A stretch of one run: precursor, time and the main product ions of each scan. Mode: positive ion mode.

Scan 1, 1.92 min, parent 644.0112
strong (>30%): 644.0136
medium (5-30%): 325.2065 329.2055 402.9522 536.2816 582.0197 602.0229 622.0256 623.0262
weak (<5%): 226.9355

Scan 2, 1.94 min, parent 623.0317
strong (>30%): 477.9853 540.0035 623.0319
medium (5-30%): 289.9315 331.9442 351.9498 393.9642 413.9700 415.9652 455.9825 475.9890 541.0046 558.0153
weak (<5%): 125.9662 269.9227 353.9468 373.9556

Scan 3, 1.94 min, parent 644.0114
strong (>30%): 644.0108
medium (5-30%): 562.0237 602.0262 622.0301
weak (<5%): 327.2159 452.4491 455.9843 477.8512

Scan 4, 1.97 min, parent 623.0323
strong (>30%): 477.9857 540.0040 623.0321
medium (5-30%): 331.9438 351.9512 393.9635 413.9701 415.9652 455.9830 457.9787 475.9896 541.0068 558.0143
weak (<5%): 289.9318 395.9585 478.9855

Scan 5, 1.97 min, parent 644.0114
strong (>30%): 644.0095
medium (5-30%): 435.9755 455.9781 582.0167 602.0220 603.0314 617.9755

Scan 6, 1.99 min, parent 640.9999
strong (>30%): 602.0229
medium (5-30%): 282.8866 406.8233 427.2031 475.4064 603.0213 622.0306

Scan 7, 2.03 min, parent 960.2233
strong (>30%): 339.1824 341.1983 644.0131
medium (5-30%): 288.9089 340.1830 342.2031 357.1954 645.0126
weak (<5%): 226.9365 308.9395 343.2162 622.0209 646.0270

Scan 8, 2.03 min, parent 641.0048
strong (>30%): 602.0184
medium (5-30%): 220.9157 473.8972 490.8557 603.0264

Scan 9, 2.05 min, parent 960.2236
strong (>30%): 339.1857 644.0093
medium (5-30%): 340.1842 341.1984 357.1931 358.1993 622.0309 645.0114
weak (<5%): 158.9403 337.1633 339.2837 342.1969

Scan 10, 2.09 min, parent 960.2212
strong (>30%): 339.1839 644.0111
medium (5-30%): 340.1890 341.1992 342.2036 343.2128 357.1929 645.0142
weak (<5%): 339.1393 622.0262

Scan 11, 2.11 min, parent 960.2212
strong (>30%): 339.1836 341.1965 644.0132
medium (5-30%): 340.1864 357.1931 645.0110
weak (<5%): 342.2009 343.2096 357.1547 358.1958 622.0294

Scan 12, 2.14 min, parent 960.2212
strong (>30%): 339.1830 341.2017 644.0084
medium (5-30%): 340.1863 342.2051 343.2144 357.1942 622.0364 645.0223
weak (<5%): 343.1785 832.6749

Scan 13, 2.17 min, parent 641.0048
strong (>30%): 602.0224
medium (5-30%): 288.4880 560.8805 622.0325

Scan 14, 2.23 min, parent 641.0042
strong (>30%): 602.0192
medium (5-30%): 325.2013 339.1828 341.1979 366.8738 530.7578 622.0330

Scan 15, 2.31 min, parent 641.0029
strong (>30%): 325.2074 602.0178 622.0268
medium (5-30%): 80.9174 603.0220 641.0011

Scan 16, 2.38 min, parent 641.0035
strong (>30%): 602.0223 603.0289
medium (5-30%): 262.9037 307.8938 622.0339

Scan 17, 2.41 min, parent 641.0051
strong (>30%): 602.0231
medium (5-30%): 228.0344 339.1836 519.7777 603.0118

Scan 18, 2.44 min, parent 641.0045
strong (>30%): 602.0192
medium (5-30%): 197.0246 325.2002 339.1856 366.8795 576.8698 622.0394

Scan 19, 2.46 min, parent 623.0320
strong (>30%): 477.9847 540.0037 623.0319
medium (5-30%): 331.9439 351.9503 393.9635 413.9701 415.9660 455.9822 475.9897 541.0071 558.0140
weak (<5%): 289.9301 290.9165 457.9780 478.9831

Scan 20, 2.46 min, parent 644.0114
strong (>30%): 602.0186 644.0117
medium (5-30%): 327.2290 343.2313 488.9824 540.0073 562.0123 582.0234

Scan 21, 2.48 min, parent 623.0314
strong (>30%): 477.9852 540.0040 623.0322
medium (5-30%): 289.9302 331.9441 351.9508 393.9633 413.9717 415.9662 455.9815 475.9902 541.0057 558.0149
weak (<5%): 457.9771 478.9854

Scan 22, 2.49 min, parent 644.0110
strong (>30%): 644.0094
medium (5-30%): 158.9427 326.2665 359.2647 471.8985 602.0199 622.0274
weak (<5%): 433.1431

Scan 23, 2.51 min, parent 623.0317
strong (>30%): 477.9856 540.0032 623.0313
medium (5-30%): 289.9300 331.9431 351.9508 393.9642 413.9710 415.9656 455.9811 457.9807 475.9893 541.0050 558.0148
weak (<5%): 269.9235 333.9388 353.9467 478.9841

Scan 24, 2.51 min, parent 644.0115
strong (>30%): 644.0112
medium (5-30%): 90.9481 327.2177 582.0081 602.0217
weak (<5%): 147.0046

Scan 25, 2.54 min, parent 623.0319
strong (>30%): 540.0038 623.0319
medium (5-30%): 331.9443 351.9499 393.9633 413.9695 415.9666 455.9825 457.9784 475.9900 477.9856 541.0057 558.0153
weak (<5%): 269.9229 287.9344 289.9312 290.9165 373.9551

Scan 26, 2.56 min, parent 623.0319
strong (>30%): 477.9850 540.0037 623.0317
medium (5-30%): 289.9308 331.9436 351.9509 393.9637 413.9717 415.9666 455.9818 457.9778 475.9903 541.0076 558.0156
weak (<5%): 269.9243 353.9447 373.9581 478.9854

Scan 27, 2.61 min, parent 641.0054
strong (>30%): 602.0174
medium (5-30%): 301.2120 325.2011 582.0286 622.0118

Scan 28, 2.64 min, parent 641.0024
strong (>30%): 602.0243 640.9966
medium (5-30%): 339.1875 379.9241 540.8538 556.8842 603.0261

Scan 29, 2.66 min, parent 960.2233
strong (>30%): 339.1831 341.1988 644.0112
medium (5-30%): 158.9423 340.1890 342.2030 343.2121 357.1897 358.2097 359.1999 645.0158 646.0208
weak (<5%): 80.9162

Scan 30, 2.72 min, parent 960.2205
strong (>30%): 339.1832 644.0109
medium (5-30%): 340.1832 341.2027 343.2169 357.1978 622.0316 645.0124
weak (<5%): 342.2069 358.1939

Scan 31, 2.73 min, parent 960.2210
strong (>30%): 339.1812 644.0118
medium (5-30%): 340.1894 341.1993 357.2007 622.0319 645.0120
weak (<5%): 158.9436 226.9332 343.2176 361.2295 644.7237 697.7764

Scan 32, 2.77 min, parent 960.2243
strong (>30%): 339.1833 644.0134
medium (5-30%): 90.9457 340.1898 341.2014 342.1975 357.1949 645.0137
weak (<5%): 436.1772 622.0398

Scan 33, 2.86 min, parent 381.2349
strong (>30%): 95.0210 119.0603 143.0626 145.0772 151.0539 161.0752 173.0755 381.2327
medium (5-30%): 131.0609 133.0775 135.0559 147.0594 159.0600 171.0971 173.1128 183.0981 189.1074 201.1088

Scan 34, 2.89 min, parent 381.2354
strong (>30%): 95.0200 105.0425 133.0772 145.0788 147.0571 151.0534 157.0786 159.0950 161.0744 169.0809 173.0749 173.1130 183.0969 381.2348
medium (5-30%): 143.0619 197.1137 199.0934 201.1089

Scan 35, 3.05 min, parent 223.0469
strong (>30%): 190.9819 207.0150 208.9939
medium (5-30%): 84.9287 129.9805 140.9328 150.9996 176.9596 191.9884 192.9807 208.0147 209.9947 212.9895

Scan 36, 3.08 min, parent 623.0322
strong (>30%): 540.0034 623.0313
medium (5-30%): 289.9307 331.9446 351.9523 393.9634 413.9698 415.9662 455.9825 475.9896 477.9850 541.0078 558.0157
weak (<5%): 291.9263 329.9496 353.9474 457.9782

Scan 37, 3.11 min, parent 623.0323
strong (>30%): 477.9858 540.0041 623.0317
medium (5-30%): 289.9310 331.9437 351.9505 393.9634 413.9711 415.9669 455.9825 457.9785 475.9899 541.0079 558.0148
weak (<5%): 269.9244 353.9478

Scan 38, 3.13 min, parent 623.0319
strong (>30%): 477.9862 540.0038 623.0315
medium (5-30%): 289.9308 331.9439 351.9512 393.9637 413.9708 415.9662 455.9815 457.9782 475.9897 541.0072 558.0161
weak (<5%): 269.9242 329.9482 353.9480 559.0186

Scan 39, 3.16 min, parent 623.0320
strong (>30%): 540.0044 623.0316
medium (5-30%): 289.9314 331.9441 351.9507 393.9638 413.9702 415.9656 455.9821 475.9897 477.9854 541.0070 558.0148
weak (<5%): 353.9459 457.9776

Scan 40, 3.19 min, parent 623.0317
strong (>30%): 477.9857 540.0044 623.0325
medium (5-30%): 289.9318 331.9437 351.9511 393.9636 413.9706 415.9660 455.9827 457.9765 475.9896 541.0071 558.0147
weak (<5%): 353.9462 478.9859

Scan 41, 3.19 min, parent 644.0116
strong (>30%): 644.0121
medium (5-30%): 401.0010 559.4053 602.0207 622.0247

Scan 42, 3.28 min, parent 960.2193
strong (>30%): 339.1826 341.1978 644.0093
medium (5-30%): 226.9310 340.1881 343.2149 357.1994 358.2003 645.0132 646.0316 702.7469
weak (<5%): 356.1940 622.0287

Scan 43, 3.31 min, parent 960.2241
strong (>30%): 339.1809 644.0114
medium (5-30%): 340.1885 341.1988 357.1964 644.9997
weak (<5%): 158.9416 341.1600

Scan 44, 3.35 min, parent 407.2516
strong (>30%): 105.0422 119.0597 131.0607 143.0637 145.0777 151.0528 157.0793 159.0960 161.0741 165.0696 169.0812 171.0956 181.0811 199.0924 209.1145 407.2507
medium (5-30%): 149.0729 187.0926

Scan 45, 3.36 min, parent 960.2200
strong (>30%): 339.1833 644.0098
medium (5-30%): 340.1898 341.1986 343.2095 357.1907 358.1954 645.0175
weak (<5%): 158.9405 342.0146 382.2448

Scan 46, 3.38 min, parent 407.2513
strong (>30%): 105.0422 107.0580 119.0603 131.0617 133.0761 143.0614 145.0781 147.0578 151.0540 157.0792 159.0948 161.0768 165.0706 171.0954 181.0825 199.0938 229.1055 407.2508

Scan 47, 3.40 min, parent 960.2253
strong (>30%): 339.1852 644.0105
medium (5-30%): 158.9414 340.1866 341.1992 357.1996 645.0090
weak (<5%): 226.9355 288.9119

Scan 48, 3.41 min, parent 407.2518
strong (>30%): 105.0438 119.0593 145.0796 151.0522 156.0706 159.0950 171.0954 177.0698 181.0813 199.0922 207.1222 407.2513
medium (5-30%): 93.0407 135.0580 143.0614 147.0574 149.0727 173.0748

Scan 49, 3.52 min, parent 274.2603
strong (>30%): 274.2611
medium (5-30%): 84.9306 88.0455 99.9588 106.0592 152.9239 194.9272 212.9296 256.2536
weak (<5%): 117.9719 156.8680 158.9067 162.8981 164.8981 170.9371 234.9501

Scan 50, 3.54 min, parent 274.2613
strong (>30%): 274.2609
medium (5-30%): 84.9290 88.0452 106.0584 140.8956 158.9061 230.2328 256.2500
weak (<5%): 58.9297 70.0321 99.9595 102.0638 102.9423 152.9221 192.9218 212.2170 230.9429 232.9099

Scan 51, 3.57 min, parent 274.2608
strong (>30%): 274.2599
medium (5-30%): 106.0593 158.9061 256.2503
weak (<5%): 70.0341 81.0392 84.9310 88.0488 102.0643 147.0565 170.9411 206.9631 212.2199 215.0744 230.2346 257.2513 270.8493

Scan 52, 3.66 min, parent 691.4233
strong (>30%): 312.1990 691.4207
medium (5-30%): 149.0717 151.0545 163.0897 177.0715 187.0905 203.1254 207.1207 209.1137 221.1377 222.1361 289.1663 367.2168 385.2310 622.0279 658.4283 659.4191

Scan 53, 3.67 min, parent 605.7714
strong (>30%): 513.2143 513.7191 605.7645
medium (5-30%): 166.0642 454.6804 455.1678 463.6796 504.2121 505.2118 514.2191 515.2195 522.7188 602.0175
weak (<5%): 120.0576 324.1199 344.1374 367.1397 406.8225

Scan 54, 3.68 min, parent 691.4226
strong (>30%): 221.1361 289.1680 691.4260
medium (5-30%): 109.0416 149.0731 191.1254 203.1268 207.1195 247.1508 286.1862 299.1949 312.1984 353.2419 385.2320 435.2871 622.0297 658.4245 659.4308

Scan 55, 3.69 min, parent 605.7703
strong (>30%): 513.2150 513.7161 605.7723
medium (5-30%): 140.0833 166.0652 454.6706 504.2061 514.2161 515.2217 516.7255
weak (<5%): 223.1244 262.9053 324.1163 324.8827 344.1289 367.1469 464.1727 504.7299

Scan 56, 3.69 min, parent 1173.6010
strong (>30%): 168.0805 243.0962 436.1825 436.2383 519.2223 602.3143 1154.5853 1155.5867
medium (5-30%): 140.0833 166.0659 223.1300 251.1227 334.1658 417.2064 437.1849 437.2418 969.4739 1156.5920

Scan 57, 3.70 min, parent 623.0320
strong (>30%): 477.9852 540.0038 623.0314
medium (5-30%): 289.9302 331.9447 351.9514 393.9626 413.9708 415.9662 455.9813 475.9886 541.0057 558.0150
weak (<5%): 353.9459 457.9782

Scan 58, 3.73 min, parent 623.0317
strong (>30%): 477.9856 540.0040 623.0315
medium (5-30%): 289.9305 331.9447 351.9515 393.9635 413.9698 415.9663 455.9832 475.9893 541.0082 558.0147
weak (<5%): 291.9256 353.9468 373.9568 395.9604 457.9787

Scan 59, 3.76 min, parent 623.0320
strong (>30%): 477.9849 540.0034 558.0146 623.0314
medium (5-30%): 289.9309 331.9434 351.9510 393.9630 413.9707 415.9659 455.9830 457.9801 475.9893 541.0059
weak (<5%): 269.9228 291.9254 373.9570 478.9849

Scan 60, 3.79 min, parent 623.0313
strong (>30%): 477.9844 540.0034 623.0317
medium (5-30%): 289.9307 331.9432 351.9518 393.9634 413.9701 415.9663 455.9824 457.9796 475.9905 541.0070 558.0164
weak (<5%): 269.9227 353.9446 395.9578

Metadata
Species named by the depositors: Rivulariaceae
Mass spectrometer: maXis
Preparation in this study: Cyanobacteria extracts and SPE fractions; UltiMate 3000 UPLC, Kinetex 1.7 um C18 column (50x2.1 mm), maXis Impact HD Q-TOF, ESI.
Sample: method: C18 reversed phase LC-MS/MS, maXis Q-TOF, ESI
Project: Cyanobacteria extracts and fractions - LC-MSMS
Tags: Rivulariaceae, Cyanobacteria
Accession: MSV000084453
